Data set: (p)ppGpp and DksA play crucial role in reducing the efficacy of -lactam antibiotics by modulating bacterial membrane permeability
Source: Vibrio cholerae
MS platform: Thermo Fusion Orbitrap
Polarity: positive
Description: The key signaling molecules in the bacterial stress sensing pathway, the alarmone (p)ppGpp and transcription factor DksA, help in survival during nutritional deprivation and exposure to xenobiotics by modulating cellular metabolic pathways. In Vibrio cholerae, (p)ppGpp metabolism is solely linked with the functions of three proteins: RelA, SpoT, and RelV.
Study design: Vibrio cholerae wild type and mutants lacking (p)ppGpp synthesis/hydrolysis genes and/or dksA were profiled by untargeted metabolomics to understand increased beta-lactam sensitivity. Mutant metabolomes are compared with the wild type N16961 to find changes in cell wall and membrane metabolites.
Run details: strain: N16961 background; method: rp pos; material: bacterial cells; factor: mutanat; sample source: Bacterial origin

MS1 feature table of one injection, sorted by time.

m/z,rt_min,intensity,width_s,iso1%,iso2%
137.0296,5.75,5.6e3,32,-,-
173.0790,5.75,5.2e3,21,-,-
199.0944,5.75,5.2e3,55,-,-
113.0598,5.78,1.6e4,461,-,-
300.1987,5.78,1.1e4,7,-,-
163.1482,5.78,5.2e3,16,-,-
197.1150,5.78,5.2e3,41,-,-
198.9849,5.80,2.4e4,227,-,-
242.1752,5.80,1.0e4,9,-,-
160.0969,5.80,4.7e3,20,-,-
177.9924,5.80,4.2e3,20,-,-
122.0601,5.80,4.0e3,20,-,-
556.3216,5.83,3.9e4,9,59,-
102.0915,5.83,2.8e4,404,-,-
116.0166,5.83,5.2e3,9,-,-
143.0816,5.83,4.0e3,16,-,-
115.0377,5.83,3.9e3,11,-,-
359.2653,5.86,3.2e4,5,-,-
314.2075,5.86,2.9e4,9,-,-
483.7317,5.86,2.8e4,7,-,-
180.1363,5.86,2.5e4,7,-,-
371.7182,5.86,2.0e4,7,-,-
434.7804,5.86,8.9e3,11,-,-
151.0965,5.86,8.7e3,243,-,-
195.1227,5.86,7.1e3,16,-,-
251.2006,5.86,5.4e3,16,-,-
255.1956,5.86,4.7e3,37,-,-
137.0459,5.86,4.4e3,16,-,-
154.9557,5.86,4.3e3,12,-,-
514.2930,5.89,3.0e4,7,-,-
474.2560,5.89,2.0e4,11,-,-
149.9974,5.89,9.1e3,280,-,-
159.0652,5.89,7.0e3,181,-,-
286.1762,5.89,6.9e3,7,-,-
313.2141,5.89,6.3e3,130,-,-
158.0812,5.89,4.6e3,14,-,-
223.0960,5.89,4.3e3,55,-,-
340.1252,5.92,1.5e4,5,-,-
344.2069,5.92,1.1e4,11,-,-
125.1326,5.92,5.8e3,39,-,-
195.0995,5.92,4.4e3,14,-,-
130.1591,5.95,1.2e4,25,-,-
179.1431,5.95,8.4e3,208,-,-
129.0545,5.95,7.6e3,14,-,-
217.1068,5.95,6.3e3,7,-,-
278.1832,5.95,4.0e3,16,-,-
100.0839,5.95,3.7e3,14,-,-
161.0961,5.98,5.4e3,51,-,-
302.1445,5.98,5.4e3,41,-,-
243.2319,5.98,4.7e3,30,-,-
142.0863,5.98,3.7e3,21,-,-
690.3669,6.01,1.9e4,5,-,-
135.0233,6.01,9.7e3,227,-,-
169.0859,6.01,9.1e3,112,-,-
131.1180,6.01,6.6e3,208,-,-
137.0595,6.01,5.4e3,23,-,-
197.1172,6.01,4.8e3,23,-,-
138.0550,6.04,1.4e4,35,-,-
72.0446,6.04,9.7e3,335,-,-
208.1777,6.04,6.3e3,122,-,-
469.0991,6.04,5.6e3,76,-,-
512.2711,6.07,7.4e3,9,-,-
226.1591,6.07,5.0e3,46,-,-
224.0669,6.07,4.4e3,11,-,-
162.9914,6.10,4.3e4,30,-,-
305.1571,6.10,3.7e4,7,-,-
283.1752,6.10,2.4e4,7,-,-
265.1546,6.10,1.3e4,7,-,-
91.0391,6.10,1.0e4,98,-,-
238.0789,6.10,5.8e3,137,-,-
356.0694,6.10,5.4e3,39,-,-
234.9462,6.10,4.9e3,11,-,-
201.1122,6.10,4.8e3,51,-,-
300.1994,6.13,2.1e4,11,49,-
261.1445,6.13,1.8e4,11,-,-
282.2792,6.13,7.2e3,124,-,-
167.0684,6.13,5.7e3,59,-,-
172.1414,6.13,4.9e3,35,-,-
241.9540,6.13,4.0e3,18,-,-
256.0792,6.13,3.8e3,11,-,-
447.2402,6.16,2.9e4,9,-,-
279.2724,6.16,5.1e3,27,-,-
158.0813,6.16,5.1e3,18,-,-
176.9845,6.16,4.8e3,23,-,-
220.1777,6.16,4.4e3,28,-,-
164.9801,6.16,4.4e3,34,-,-
243.1955,6.16,4.4e3,28,-,-
225.1486,6.16,3.9e3,18,-,-
179.1066,6.16,3.3e3,11,-,-
459.2765,6.19,1.0e4,12,71,-
284.9287,6.19,4.9e3,37,-,-
257.2112,6.19,4.7e3,9,-,-
148.9758,6.22,2.7e4,37,-,-
426.5667,6.22,1.9e4,9,58,-
129.0541,6.22,6.0e3,12,-,-
359.2292,6.22,5.4e3,16,-,-
163.0182,6.22,4.9e3,35,-,-
145.0860,6.22,4.4e3,35,-,-
100.0394,6.22,4.2e3,12,-,-
85.0285,6.22,3.8e3,18,-,-
153.0339,6.25,2.3e4,204,-,-
388.8358,6.25,2.1e4,16,67,-
215.0890,6.25,1.2e4,9,-,-
639.3463,6.25,9.4e3,9,-,-
394.3470,6.25,7.2e3,108,-,-
152.0165,6.25,4.2e3,18,-,-
278.1834,6.25,3.7e3,9,-,-
373.0378,6.28,2.7e4,9,-,-
205.0859,6.28,1.4e4,280,-,-
519.1389,6.28,1.4e4,502,-,-
256.2352,6.28,1.2e4,319,-,-
368.0824,6.28,1.1e4,7,-,-
288.2251,6.28,9.3e3,295,-,-
366.2024,6.28,8.7e3,7,-,-
435.2459,6.28,6.8e3,9,-,-
136.1050,6.28,5.9e3,90,-,-
115.0384,6.28,5.7e3,20,-,-
278.2326,6.28,5.7e3,9,-,-
139.0503,6.28,4.4e3,14,-,-
131.9615,6.28,3.3e3,12,-,-
162.9914,6.31,4.0e4,11,-,-
165.0909,6.31,1.3e4,11,-,-
183.1016,6.31,1.1e4,90,-,-
298.0820,6.31,8.1e3,131,-,-
422.2322,6.34,1.2e4,7,-,-
250.2013,6.34,6.3e3,32,-,-
168.0080,6.34,5.8e3,91,-,-
191.1430,6.34,4.6e3,16,-,-
158.1257,6.34,4.3e3,18,-,-
125.0428,6.34,4.2e3,20,-,-
164.1363,6.34,4.2e3,20,-,-
148.9757,6.37,2.4e4,11,-,-
429.2346,6.37,2.0e4,7,-,-
151.0752,6.37,7.2e3,12,-,-
299.1264,6.37,6.8e3,138,-,-
129.0544,6.37,5.4e3,11,-,-
237.0793,6.40,3.3e4,339,-,-
416.2278,6.40,2.4e4,9,-,-
417.5492,6.40,1.5e4,9,-,-
132.0656,6.40,9.6e3,309,-,-
448.5765,6.40,8.8e3,32,59,-
117.1023,6.40,5.5e3,57,-,-
285.2789,6.40,5.2e3,25,-,-
115.0389,6.40,5.2e3,25,-,-
508.2748,6.43,1.7e4,7,-,-
155.0679,6.43,1.5e4,424,-,-
203.1642,6.43,5.8e3,51,-,-
193.0288,6.43,4.6e3,20,-,-
265.2527,6.45,6.7e3,103,-,-
181.0838,6.45,5.0e3,48,-,-
216.1288,6.45,4.5e3,14,-,-
166.0863,6.45,4.0e3,25,-,-
209.1148,6.45,3.8e3,11,-,-
543.7932,6.48,2.8e4,9,-,-
417.2343,6.48,2.0e4,7,-,-
375.0951,6.48,5.6e3,39,-,-
265.1547,6.51,4.7e4,7,-,-
175.1329,6.51,8.3e3,263,-,-
155.0703,6.51,7.0e3,201,-,-
215.0663,6.51,6.1e3,20,-,-
211.2057,6.51,4.9e3,48,-,-
165.1638,6.51,4.6e3,12,-,-
82.9450,6.51,4.5e3,28,-,-
148.9758,6.54,2.5e4,14,-,-
595.8248,6.54,2.3e4,9,59,-
514.2208,6.54,2.0e4,7,-,-
343.1495,6.54,1.9e4,7,-,-
165.0910,6.54,1.6e4,21,-,-
169.0859,6.54,1.4e4,39,-,-
502.2648,6.54,9.9e3,14,-,-
191.0679,6.54,6.8e3,14,-,-
326.2076,6.54,4.6e3,12,-,-
236.2091,6.54,4.5e3,14,-,-
212.0530,6.54,3.9e3,12,-,-
344.2280,6.57,4.9e4,5,-,-
349.1834,6.57,3.7e4,7,-,-
327.2014,6.57,3.1e4,5,-,-
521.7804,6.57,1.8e4,7,-,-
247.2268,6.57,6.6e3,156,-,-
263.1391,6.57,4.9e3,32,-,-
393.2977,6.57,4.7e3,14,-,-
360.2130,6.60,2.7e4,7,-,-
537.7932,6.60,2.2e4,5,-,-
157.0859,6.60,1.0e4,339,-,-
151.0752,6.60,6.9e3,51,-,-
116.1071,6.60,6.7e3,192,-,-
104.0707,6.60,5.4e3,16,-,-
178.9638,6.60,4.3e3,20,-,-
239.0762,6.60,3.8e3,16,-,-
251.2370,6.60,3.8e3,14,-,-
677.8411,6.63,2.6e4,7,91,-
443.5702,6.63,1.3e4,7,-,-
689.7383,6.63,8.6e3,7,-,-
257.1360,6.63,6.5e3,11,-,-
81.0530,6.63,5.4e3,99,-,-
255.1955,6.63,5.3e3,35,-,-
336.1916,6.63,5.2e3,9,-,-
171.0628,6.63,4.4e3,21,-,-
175.1117,6.63,4.4e3,11,-,-
119.0704,6.63,3.8e3,11,-,-
304.1656,6.66,1.8e4,7,-,-
173.1173,6.66,1.2e4,459,-,-
455.4072,6.66,1.0e4,122,-,-
359.2106,6.66,8.1e3,174,-,-
235.1541,6.66,7.3e3,259,-,-
171.1744,6.66,4.3e3,20,-,-
167.0131,6.69,3.3e4,264,-,-
503.5950,6.69,9.9e3,9,-,-
128.0707,6.69,7.6e3,309,-,-
479.1433,6.69,7.3e3,199,-,-
165.0523,6.69,7.2e3,25,-,-
229.1799,6.69,6.7e3,204,-,-
520.1391,6.69,6.4e3,73,-,-
150.0059,6.69,5.2e3,44,-,-
243.2319,6.69,5.2e3,25,-,-
591.5910,6.72,4.1e4,7,61,-
332.2181,6.72,2.8e4,7,-,-
651.7890,6.72,2.8e4,7,46,-
587.3403,6.72,1.1e4,12,-,-
225.1824,6.72,1.1e4,218,-,-
281.2476,6.72,7.5e3,170,-,-
307.7156,6.72,5.9e3,7,-,-
289.2374,6.72,4.3e3,12,-,-
229.1432,6.72,4.0e3,14,-,-
341.2665,6.72,3.8e3,16,-,-
328.2232,6.75,3.7e4,9,-,-
478.1463,6.75,1.1e4,263,-,-
675.3298,6.75,1.0e4,7,-,-
86.0602,6.75,7.9e3,310,-,-
253.2527,6.75,6.0e3,67,-,-
115.0382,6.75,4.0e3,12,-,-
248.9674,6.75,4.0e3,16,-,-
450.5555,6.78,4.6e4,7,72,-
214.0897,6.78,8.1e3,241,-,-
181.0842,6.78,5.5e3,25,-,-
141.0659,6.78,4.7e3,28,-,-
118.0945,6.78,4.6e3,9,-,-
203.1067,6.78,4.3e3,11,-,-
250.1034,6.78,4.1e3,30,-,-
143.0703,6.81,1.6e4,64,-,-
392.2181,6.81,1.5e4,9,-,-
195.1228,6.81,6.9e3,108,-,-
145.0860,6.81,4.9e3,12,-,-
707.8624,6.84,2.6e4,7,54,-
171.0993,6.84,1.6e4,14,-,-
185.0808,6.84,1.3e4,32,-,-
394.2338,6.84,1.1e4,7,-,-
603.3352,6.84,9.6e3,7,-,-
181.0406,6.84,7.0e3,9,-,-
311.2558,6.84,6.2e3,35,-,-
163.1482,6.84,5.7e3,48,-,-
139.0503,6.84,5.4e3,41,-,-
392.2878,6.84,4.5e3,21,-,-
302.2075,6.87,8.2e3,12,-,-
149.1326,6.87,6.0e3,75,-,-
173.0793,6.87,5.9e3,69,-,-
252.1887,6.87,5.3e3,25,-,-
125.1326,6.87,4.5e3,11,-,-
346.1974,6.90,2.2e4,9,-,-
125.0598,6.90,1.5e4,201,-,-
277.2651,6.90,1.1e4,243,-,-
203.1278,6.90,5.8e3,108,-,-
149.0962,6.90,5.5e3,90,-,-
142.0864,6.90,5.3e3,11,-,-
153.0070,6.90,5.1e3,66,-,-
110.1047,6.90,4.9e3,18,-,-
165.0910,6.93,1.3e4,14,-,-
213.1486,6.93,6.8e3,144,-,-
227.1642,6.93,5.6e3,16,-,-
104.0707,6.93,5.4e3,16,-,-
131.9614,6.93,5.0e3,16,-,-
594.1582,6.93,4.9e3,20,-,-
179.1048,6.93,4.8e3,83,-,-
359.2290,6.96,2.4e4,7,-,-
531.2128,6.96,2.0e4,7,-,-
328.2232,6.96,1.8e4,7,-,-
495.2450,6.96,9.0e3,11,-,-
195.0628,6.96,8.3e3,14,-,-
359.3157,6.96,5.9e3,50,-,-
332.2796,6.96,5.5e3,43,-,-
81.0530,6.96,5.1e3,16,-,-
115.0391,6.96,4.7e3,12,-,-
112.0758,6.96,4.7e3,39,-,-
388.2542,6.99,4.7e4,7,-,-
162.9914,6.99,4.3e4,50,-,-
518.2820,6.99,3.2e4,9,-,-
477.1464,6.99,3.1e4,291,-,-
135.0441,6.99,2.0e4,18,-,-
651.8250,6.99,1.8e4,5,-,-
488.2716,6.99,1.2e4,11,-,-
421.3222,6.99,8.6e3,300,-,-
157.0260,6.99,7.9e3,11,-,-
70.9806,6.99,5.2e3,20,-,-
711.3728,7.02,2.6e4,7,85,-
307.1905,7.02,7.7e3,133,-,-
146.0812,7.02,6.1e3,35,-,-
267.2320,7.02,4.2e3,21,-,-
245.1860,7.05,4.7e4,7,-,-
159.1380,7.05,5.9e3,35,-,-
207.1592,7.05,5.7e3,23,-,-
212.0529,7.05,5.1e3,28,-,-
159.9823,7.05,3.9e3,11,-,-
551.7984,7.08,4.6e4,11,62,-
143.9969,7.08,4.8e3,18,-,-
139.1393,7.08,4.2e3,25,-,-
289.1622,7.11,3.3e4,5,-,-
209.1148,7.11,2.0e4,11,-,-
169.1223,7.11,1.5e4,401,-,-
167.0681,7.11,7.8e3,43,-,-
127.0754,7.13,3.1e4,66,-,-
165.0907,7.13,1.2e4,11,-,-
417.2344,7.13,1.2e4,11,-,-
342.2388,7.13,1.1e4,14,-,-
171.1016,7.13,1.1e4,41,-,-
574.2623,7.13,9.7e3,9,-,-
113.0190,7.13,7.5e3,140,-,-
137.0597,7.13,6.1e3,44,-,-
760.9067,7.16,2.4e4,7,83,-
153.0069,7.16,6.1e3,25,-,-
306.2429,7.16,5.3e3,14,-,-
153.0534,7.16,4.9e3,27,-,-
95.0605,7.16,4.6e3,14,-,-
318.1813,7.19,4.6e4,5,-,-
506.2671,7.19,1.0e4,7,-,-
256.0792,7.19,5.7e3,55,-,-
160.0969,7.19,5.4e3,27,-,-
159.9692,7.19,4.3e3,12,-,-
250.9031,7.19,4.1e3,12,-,-
159.1129,7.19,3.9e3,12,-,-
536.7766,7.22,4.6e4,7,-,-
148.9757,7.22,2.1e4,14,-,-
472.3493,7.22,1.2e4,7,-,-
185.0806,7.22,1.1e4,12,-,-
415.2541,7.25,3.8e4,7,-,-
235.0941,7.25,8.1e3,12,-,-
82.9451,7.25,5.5e3,32,-,-
257.2111,7.25,4.3e3,14,-,-
126.0551,7.28,5.6e3,16,-,-
253.2527,7.28,4.9e3,28,-,-
137.0296,7.28,4.4e3,14,-,-
374.2287,7.31,4.6e4,5,-,-
380.1817,7.31,3.2e4,9,-,-
431.2502,7.31,1.3e4,14,-,-
532.2801,7.31,8.5e3,12,-,-
197.1151,7.31,5.6e3,73,-,-
223.0951,7.31,5.0e3,12,-,-
225.0605,7.31,4.7e3,12,-,-
167.1067,7.34,1.8e4,172,-,-
413.2761,7.34,1.0e4,12,-,-
185.0807,7.34,9.9e3,20,-,-
181.0020,7.34,7.3e3,177,-,-
187.0965,7.34,6.4e3,192,-,-
225.1851,7.34,6.2e3,35,-,-
265.2527,7.34,6.0e3,60,-,-
187.0714,7.34,5.4e3,46,-,-
216.1288,7.34,5.2e3,34,-,-
201.1121,7.34,5.0e3,25,-,-
145.0860,7.34,4.8e3,21,-,-
235.2462,7.34,3.8e3,18,-,-
215.1431,7.37,8.5e3,18,-,-
136.1050,7.37,6.6e3,11,-,-
119.0856,7.37,6.2e3,44,-,-
215.0662,7.37,5.4e3,28,-,-
152.0165,7.37,5.0e3,11,-,-
165.1274,7.37,4.4e3,18,-,-
235.1904,7.37,4.2e3,16,-,-
148.9757,7.40,2.5e4,18,-,-
141.0911,7.40,1.6e4,124,-,-
213.0733,7.40,1.3e4,20,-,-
165.0908,7.40,1.3e4,46,-,-
171.1015,7.40,1.1e4,27,-,-
118.0686,7.40,9.2e3,160,-,-
359.2289,7.40,9.0e3,9,-,-
159.1381,7.40,4.3e3,11,-,-
330.2388,7.43,4.6e4,7,-,-
162.9914,7.43,4.2e4,27,-,-
130.0863,7.43,8.3e3,209,-,-
149.0962,7.43,5.5e3,18,-,-
172.9785,7.43,4.5e3,20,-,-
714.8576,7.46,3.9e4,5,-,-
628.9815,7.46,2.1e4,7,110,-
602.3398,7.46,1.5e4,7,-,-
289.2738,7.46,1.4e4,457,-,-
375.7110,7.46,1.3e4,7,-,-
173.0809,7.46,8.6e3,28,-,-
136.0758,7.46,6.5e3,44,-,-
129.0544,7.46,5.9e3,30,-,-
255.1956,7.46,5.4e3,27,-,-
334.7264,7.49,2.1e4,9,-,-
217.0472,7.49,1.2e4,9,-,-
601.3557,7.49,1.0e4,9,-,-
159.1016,7.49,7.6e3,222,-,-
257.1370,7.49,5.2e3,18,-,-
562.3006,7.52,2.6e4,5,-,-
141.0139,7.52,1.7e4,179,-,-
445.2658,7.52,1.1e4,11,-,-
241.2049,7.52,7.7e3,167,-,-
596.2925,7.52,6.7e3,11,-,-
125.1326,7.52,5.9e3,16,-,-
134.0380,7.52,5.4e3,21,-,-
